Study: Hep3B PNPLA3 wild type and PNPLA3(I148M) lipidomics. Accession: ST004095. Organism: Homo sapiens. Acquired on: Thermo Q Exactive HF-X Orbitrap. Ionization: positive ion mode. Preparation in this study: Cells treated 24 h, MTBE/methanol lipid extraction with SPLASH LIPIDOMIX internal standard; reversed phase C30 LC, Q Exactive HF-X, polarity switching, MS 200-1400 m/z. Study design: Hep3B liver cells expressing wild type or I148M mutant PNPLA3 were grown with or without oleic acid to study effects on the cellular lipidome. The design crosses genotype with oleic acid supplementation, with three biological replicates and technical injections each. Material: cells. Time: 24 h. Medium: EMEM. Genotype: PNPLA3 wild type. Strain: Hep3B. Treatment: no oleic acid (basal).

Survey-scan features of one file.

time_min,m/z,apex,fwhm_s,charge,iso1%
9.16,678.828,5.5e5,12,-,-
9.16,712.014,5.4e5,6,-,-
9.17,690.506,3.0e6,14,-,-
9.17,1356.006,1.4e6,8,1,72
9.17,768.476,9.7e5,8,1,43
9.17,682.519,8.6e5,14,-,-
9.17,679.441,8.3e5,14,-,-
9.17,679.566,8.1e5,14,-,-
9.17,1379.059,5.7e5,5,1,74
9.17,1413.991,5.3e5,6,1,117
9.17,678.171,5.2e5,12,-,-
9.19,758.472,1.3e6,8,1,47
9.20,595.472,1.1e6,7,1,51
9.20,214.450,7.7e5,6,-,-
9.22,800.579,1.5e6,12,1,65
9.22,673.368,1.1e6,14,-,-
9.22,683.704,1.0e6,14,-,-
9.22,707.024,5.8e5,12,-,-
9.23,822.569,6.9e5,18,-,-
9.25,682.561,5.6e5,6,-,-
9.25,802.596,5.5e5,13,-,-
9.26,826.535,4.7e6,17,1,54
9.26,824.580,2.6e6,12,1,47
9.26,659.513,9.1e5,17,-,-
9.28,1010.662,8.8e5,7,1,48
9.28,636.459,8.7e5,7,1,29
9.28,842.509,7.2e5,17,-,-
9.29,1382.022,1.0e6,11,1,68
9.31,634.480,1.6e6,14,1,44
9.31,214.447,8.3e5,16,-,-
9.32,743.481,1.1e6,20,-,-
9.32,840.573,9.8e5,12,1,48
9.32,704.616,9.1e5,20,-,-
9.32,827.599,5.6e5,23,-,-
9.34,748.555,2.1e6,25,1,42
9.34,705.583,9.3e5,12,-,-
9.35,905.515,2.6e6,6,1,52
9.35,1408.036,1.3e6,18,1,80
9.35,705.453,1.1e6,22,-,-
9.35,850.596,8.3e5,13,-,-
9.35,1243.752,7.3e5,10,1,77
9.35,796.551,6.4e5,24,-,-
9.35,942.581,5.8e5,11,-,-
9.37,621.487,2.8e6,8,1,40
9.37,1466.020,1.7e6,7,1,74
9.37,1645.033,9.2e5,4,1,81
9.37,1587.047,8.4e5,6,1,89
9.37,700.077,5.5e5,23,-,-
9.38,784.488,2.3e6,9,1,51
9.38,812.523,2.0e6,7,1,54
9.38,724.492,9.2e5,7,-,-
9.38,862.479,7.9e5,24,-,-
9.38,744.480,5.6e5,22,-,-
9.40,880.585,4.0e6,10,1,54
9.40,795.551,1.2e6,15,-,-
9.40,227.070,9.7e5,243,-,-
9.40,791.561,7.7e5,23,-,-
9.40,720.538,6.2e5,7,-,-
9.40,816.574,5.8e5,11,-,-
9.41,710.025,1.2e6,20,2,46
9.43,909.548,3.8e6,9,1,49
9.43,704.449,2.5e6,24,-,-
9.43,874.557,1.4e6,10,1,59
9.43,699.084,1.3e6,14,-,-
9.43,931.528,1.3e6,9,1,57
9.43,337.273,1.0e6,29,-,-
9.43,521.456,6.9e5,6,-,-
9.43,698.556,6.8e5,12,-,-
9.43,748.510,6.6e5,12,-,-
9.44,662.475,6.0e6,8,1,46
9.44,1458.053,9.0e5,10,1,77
9.44,792.491,9.0e5,13,-,-
9.46,794.492,1.0e6,18,-,-
9.47,742.477,2.6e6,21,-,-
9.47,1434.051,1.1e6,17,-,-
9.47,719.648,5.2e5,9,-,-
9.50,682.481,1.2e6,8,1,49
9.52,1435.056,1.1e6,13,1,41
9.52,1460.065,8.8e5,21,-,-
9.52,1485.071,6.9e5,15,1,47
9.53,750.507,3.8e6,8,1,57
9.53,701.531,6.4e5,18,-,-
9.55,623.503,4.0e6,7,-,-
9.55,549.487,3.3e6,5,1,31
9.55,734.473,7.5e5,6,-,-
9.55,708.480,7.4e5,8,-,-
9.55,846.461,6.5e5,6,-,-
9.55,1616.014,5.7e5,4,1,123
9.56,566.418,3.8e6,7,1,29
9.56,830.498,2.8e6,8,1,66
9.56,677.559,2.6e6,11,1,51
9.56,571.472,1.1e6,4,1,30
9.56,801.597,9.3e5,10,-,-
9.56,1484.067,8.5e5,16,-,-
9.56,1538.040,6.6e5,9,1,98
9.56,717.613,5.4e5,31,-,-
9.58,608.465,3.5e6,12,1,34
9.58,730.614,1.8e6,30,-,-
9.58,700.527,1.8e6,14,-,-
9.58,730.598,1.4e6,25,1,45
9.58,734.550,9.2e5,21,-,-
9.58,852.608,5.3e5,27,-,-
9.59,547.472,1.3e6,12,-,-
9.59,781.641,5.9e5,7,-,-
9.59,888.496,5.3e5,13,-,-
9.61,852.559,6.1e6,10,1,50
9.61,790.557,1.2e6,27,-,-
9.61,856.511,1.0e6,10,-,-
9.61,833.576,7.4e5,12,-,-
9.62,575.503,6.3e6,9,1,36
9.62,768.493,2.0e6,15,1,49
9.62,857.514,1.4e6,8,1,26
9.62,1511.087,7.4e5,15,-,-
9.62,925.269,6.6e5,9,1,68
9.64,733.547,6.3e6,30,-,-
9.64,818.508,1.3e6,9,1,59
9.64,780.638,1.2e6,15,-,-
9.64,784.567,9.7e5,19,-,-
9.64,548.475,6.4e5,6,-,-
9.64,924.270,5.5e5,12,-,-
9.65,780.486,9.6e5,7,-,-
9.65,736.547,6.1e5,18,-,-
9.67,837.538,1.1e6,9,-,-
9.68,780.620,9.1e5,12,-,-
9.68,1639.079,6.4e5,7,-,-
9.68,725.790,5.8e5,14,-,-
9.70,726.543,1.5e6,14,1,43
9.70,1589.064,1.4e6,7,1,86
9.70,325.274,7.5e5,14,-,-
9.70,775.577,7.3e5,22,-,-
9.70,1564.055,7.3e5,7,-,-
9.70,730.439,7.2e5,12,-,-
9.70,1518.055,6.2e5,9,-,-
9.71,881.515,5.1e6,7,1,46
9.71,742.538,3.5e6,40,-,-
9.71,1040.673,3.5e6,9,1,70
9.71,1735.086,2.5e6,5,1,117
9.71,1597.034,2.4e6,6,1,84
9.71,1718.060,1.2e6,4,1,92
9.71,897.481,1.2e6,5,-,-
9.71,823.533,9.8e5,15,-,-
9.71,1693.054,7.7e5,9,1,95
9.71,555.293,6.2e5,7,-,-
9.71,725.688,5.3e5,31,-,-
9.73,1227.757,7.3e6,8,1,71
9.73,716.520,3.9e6,27,1,42
9.73,1244.783,2.7e6,8,1,87
9.73,1249.738,2.4e6,9,1,72
9.73,721.586,1.4e6,7,-,-
9.73,214.449,1.3e6,26,-,-
9.73,313.273,1.3e6,6,-,-
9.73,760.486,1.2e6,10,1,52
9.73,841.579,1.2e6,13,1,42
9.73,523.472,1.2e6,7,-,-
9.73,731.618,9.1e5,21,-,-
9.73,1468.037,8.6e5,11,-,-
9.73,690.504,8.0e5,10,-,-
9.73,676.526,7.2e5,30,-,-
9.73,302.789,5.6e5,28,-,-
9.73,782.518,5.2e5,7,-,-
9.74,597.488,4.7e6,7,1,34
9.74,1761.103,2.1e6,5,1,144
9.74,1476.006,8.6e5,4,-,-
9.74,1744.074,8.6e5,4,-,-
9.74,1519.053,8.1e5,9,-,-
9.75,1623.050,2.5e6,5,1,86
9.75,750.564,1.9e6,11,1,47
9.75,774.572,1.4e6,28,-,-
9.75,766.595,1.0e6,20,1,61
9.75,1510.083,8.3e5,18,-,-
9.75,369.351,6.9e5,12,-,-
9.75,708.555,5.4e5,20,-,-
9.77,711.540,3.3e6,18,1,40
9.77,339.289,2.9e6,19,-,-
9.77,840.574,2.2e6,12,-,-
9.77,822.528,1.9e6,14,-,-
9.77,724.799,1.2e6,7,-,-
9.77,736.346,1.2e6,7,-,-
9.77,1615.080,1.0e6,11,1,90
9.77,387.289,9.6e5,15,-,-
9.77,1469.039,6.9e5,11,-,-
9.77,361.274,6.6e5,9,-,-
9.77,694.883,6.3e5,9,-,-
9.77,684.294,6.1e5,5,-,-
9.77,786.971,6.0e5,8,-,-
9.79,909.538,1.1e6,10,1,65
9.79,1770.091,8.7e5,7,1,117
9.79,1619.039,8.6e5,11,1,104
9.79,1574.103,6.9e5,4,1,114
9.79,850.596,6.0e5,14,1,60
9.79,894.699,5.9e5,5,-,-
9.79,725.791,5.4e5,8,-,-
9.80,826.594,1.4e6,18,1,46
9.81,1787.119,3.5e6,8,1,109
9.81,923.496,1.3e6,10,1,61
9.81,786.601,7.6e5,55,-,-
9.81,835.584,6.8e5,5,-,-
9.81,1665.094,6.6e5,10,1,96
9.81,762.674,5.6e5,9,-,-
9.83,907.531,6.1e6,11,1,54
9.83,628.528,1.7e6,11,-,-
9.83,838.557,8.7e5,8,1,54
9.83,929.511,7.0e5,8,1,69
9.83,848.543,6.8e5,18,-,-
9.83,1792.072,6.1e5,6,1,128
9.84,800.588,8.0e5,13,-,-
9.87,764.521,6.3e6,7,1,46
9.87,928.591,3.4e6,9,1,60
9.87,651.535,2.5e6,9,-,-
9.87,743.541,1.8e6,37,-,-
9.87,911.565,1.1e6,10,1,67
9.87,878.621,8.5e5,13,-,-
9.87,1669.051,7.9e5,3,1,106
9.89,881.587,7.3e5,15,-,-
9.89,719.649,6.0e5,22,-,-
9.89,700.605,5.6e5,17,-,-
9.89,722.502,5.6e5,13,-,-
9.90,806.496,1.7e6,9,1,53
9.92,549.487,6.9e6,15,1,37
9.92,814.537,1.8e6,10,1,58
9.92,652.539,1.3e6,9,1,24
9.92,794.509,8.8e5,11,-,-
9.92,743.482,6.9e5,8,-,-
9.92,577.511,5.8e5,12,-,-
9.93,756.488,1.3e6,11,-,-
9.93,720.495,1.2e6,8,-,-
9.93,721.501,1.2e6,8,-,-
9.93,756.475,1.2e6,12,1,53
9.93,724.603,6.9e5,18,-,-
9.95,878.575,3.7e6,11,1,45
9.95,719.570,3.3e6,9,1,47
9.95,722.533,2.7e6,13,1,45
9.95,742.478,6.4e5,19,-,-
9.96,730.478,1.1e6,3,-,-
9.99,601.518,2.8e6,12,1,42
9.99,722.570,1.6e6,14,-,-
9.99,573.488,1.4e6,7,1,34
10.01,832.511,1.4e6,9,1,53
10.01,861.547,1.0e6,12,-,-
10.01,840.550,7.4e5,8,-,-
10.04,715.574,2.5e6,13,1,44
10.04,780.397,1.1e6,14,-,-
10.04,1590.071,1.0e6,5,1,77
10.04,1565.063,8.2e5,7,-,-
10.04,747.518,7.8e5,4,-,-
10.04,864.559,7.2e5,8,-,-
10.04,723.571,5.4e5,11,-,-
10.05,824.591,3.1e6,14,1,41
10.05,780.421,1.5e6,12,-,-
10.05,1472.068,1.2e6,7,1,93
10.05,864.508,9.1e5,11,-,-
10.05,1484.068,8.5e5,11,-,-
10.05,838.551,8.3e5,12,-,-
10.05,659.512,7.4e5,47,-,-
10.05,862.552,7.2e5,12,-,-
10.07,818.508,4.7e6,13,1,66
10.08,1560.101,7.3e6,8,1,105
10.08,774.216,3.3e6,12,-,-
10.08,786.971,3.3e6,6,-,-
10.08,775.207,1.6e6,13,-,-
10.08,799.529,1.3e6,10,-,-
10.08,1510.084,1.2e6,13,1,114
10.08,1582.082,1.2e6,9,1,104
10.08,870.523,1.2e6,10,-,-
10.08,780.933,8.0e5,3,-,-
10.08,821.579,7.7e5,7,-,-
10.08,521.512,7.5e5,8,-,-
10.08,678.538,5.6e5,9,-,-
10.10,836.544,4.2e6,12,1,49
10.10,1536.100,1.8e6,10,1,97
10.10,787.984,1.5e6,11,-,-
10.10,803.037,1.5e6,9,-,-
10.10,409.754,1.3e6,12,-,-
10.10,792.046,1.3e6,7,-,-
10.10,1540.050,1.0e6,13,1,64
10.10,786.560,9.4e5,7,-,-
10.10,1192.808,9.1e5,6,2,107
10.10,731.580,8.2e5,6,-,-
10.10,781.159,6.9e5,12,-,-
10.11,1041.703,3.3e6,9,1,76
10.11,1586.115,3.2e6,10,1,106
10.11,1498.086,1.7e6,9,1,110
10.11,1006.670,1.4e6,9,1,79
10.11,805.051,1.0e6,6,-,-
10.13,1046.658,2.4e6,10,1,55
10.13,520.509,2.3e6,7,-,-
10.13,527.434,6.3e5,26,-,-
10.14,810.578,1.7e6,31,-,-
10.14,1556.074,8.1e5,13,1,112
10.14,571.461,7.4e5,39,-,-
10.14,201.639,6.6e5,12,-,-
10.14,282.279,5.7e5,39,-,-
10.17,852.559,2.0e6,7,1,55
10.17,914.574,2.0e6,5,1,75
10.17,844.526,1.6e6,14,1,50
10.17,637.519,1.2e6,5,1,50
10.17,813.307,1.1e6,7,-,-
10.17,799.916,1.1e6,9,-,-
10.17,1525.104,7.7e5,19,-,-
10.19,890.576,1.5e6,10,1,54
10.19,613.520,1.3e6,9,-,-
10.19,524.504,6.3e5,8,-,-
10.19,1516.043,5.6e5,14,-,-
10.19,201.643,5.6e5,11,-,-
10.20,1518.053,4.8e6,8,1,89
10.20,1547.080,1.3e6,13,-,-
10.20,1468.041,8.1e5,4,1,123
10.20,1496.058,7.4e5,10,-,-
10.20,689.493,6.1e5,13,-,-
10.22,847.603,3.1e6,6,1,65
10.22,1476.006,2.7e6,5,1,100
10.22,760.486,2.6e6,4,1,45
10.22,786.531,2.1e6,8,1,66
10.22,806.640,1.5e6,13,-,-
10.22,1456.039,1.2e6,7,1,110
10.22,850.604,8.5e5,22,-,-
10.22,689.526,5.4e5,5,-,-
10.23,570.547,5.4e6,5,1,45
10.23,766.560,4.2e6,11,-,-
10.23,1544.070,3.1e6,11,1,104
10.23,840.576,1.6e6,5,1,79
10.23,341.305,1.2e6,5,-,-
10.23,866.589,1.2e6,9,1,67
10.25,313.273,5.8e6,15,1,21
10.25,676.491,2.4e6,9,1,46
10.25,1570.084,1.5e6,13,1,119
10.25,1521.071,1.3e6,12,1,57
10.25,385.273,1.1e6,8,-,-
10.25,771.517,9.8e5,12,-,-
10.25,753.562,7.0e5,14,-,-
10.26,1502.022,2.9e6,6,1,105
10.26,1494.055,1.2e6,14,1,71
10.26,1548.093,7.9e5,9,-,-
10.28,664.527,3.1e6,19,1,43
10.28,1483.055,1.3e6,9,-,-
10.28,702.536,1.2e6,47,-,-
10.28,1508.069,6.8e5,14,-,-
10.29,752.559,1.3e6,20,-,-
10.29,802.473,5.5e5,9,-,-
10.31,861.548,3.9e6,7,1,51
10.31,767.566,2.4e6,11,-,-
10.31,1572.091,1.1e6,9,-,-
10.31,1625.065,8.8e5,6,1,144
10.31,723.574,7.9e5,11,-,-
10.31,313.321,6.1e5,23,-,-
10.31,731.580,5.5e5,12,-,-
10.32,749.533,3.0e6,11,1,58
10.32,883.530,1.4e6,5,1,38
10.32,1482.053,1.2e6,12,-,-
10.32,1513.046,7.0e5,5,1,117
10.33,786.502,4.9e6,7,1,34
10.33,1528.038,3.5e6,7,1,84
10.33,1484.061,7.0e5,9,-,-
10.33,744.697,6.9e5,12,-,-
10.35,492.477,3.3e6,8,1,34
10.35,1651.076,8.6e5,5,1,52
10.35,666.603,8.3e5,19,-,-
10.35,907.531,7.6e5,10,-,-
10.37,822.527,7.4e6,8,1,46
10.37,589.519,1.4e6,11,-,-
10.37,698.556,1.3e6,9,-,-
10.37,688.633,1.2e6,14,-,-
10.37,384.326,1.0e6,15,-,-
10.37,703.545,6.8e5,12,-,-
10.37,850.552,6.0e5,11,-,-
10.37,731.665,5.7e5,12,-,-
10.37,885.606,5.6e5,12,-,-
10.38,702.651,6.6e6,14,-,-
10.38,885.548,3.9e6,6,1,63
10.38,840.556,1.3e6,10,1,58
10.38,727.670,1.1e6,13,1,48
10.38,735.536,9.8e5,11,1,35
10.38,1539.062,7.3e5,8,-,-
10.38,910.549,5.3e5,6,-,-
10.40,510.488,2.5e6,8,1,49
10.40,532.470,2.1e6,6,1,29
10.40,716.568,1.9e6,8,1,53
10.40,743.677,7.5e5,13,-,-
10.40,637.519,6.0e5,5,-,-
10.41,726.506,7.1e6,8,1,39
10.41,702.507,6.5e6,8,-,-
10.41,741.524,6.1e6,32,1,30
10.41,729.661,4.5e6,14,1,55
10.41,887.563,3.8e6,10,1,53
10.41,707.605,3.3e6,14,1,45
10.41,862.625,2.9e6,8,1,52
10.41,866.575,1.3e6,9,1,55
10.41,848.544,1.1e6,8,-,-
10.41,738.546,9.8e5,7,-,-
10.41,854.567,7.4e5,9,-,-
10.41,590.522,7.2e5,9,-,-
10.41,786.598,7.0e5,9,-,-
10.41,826.599,6.6e5,14,-,-
10.41,699.561,6.5e5,6,-,-
10.41,683.656,6.1e5,20,-,-
10.41,386.341,5.7e5,13,-,-
10.41,692.577,5.5e5,8,-,-
10.42,747.563,2.2e6,23,-,-
10.42,817.553,1.3e6,9,-,-
10.42,849.548,1.1e6,8,-,-
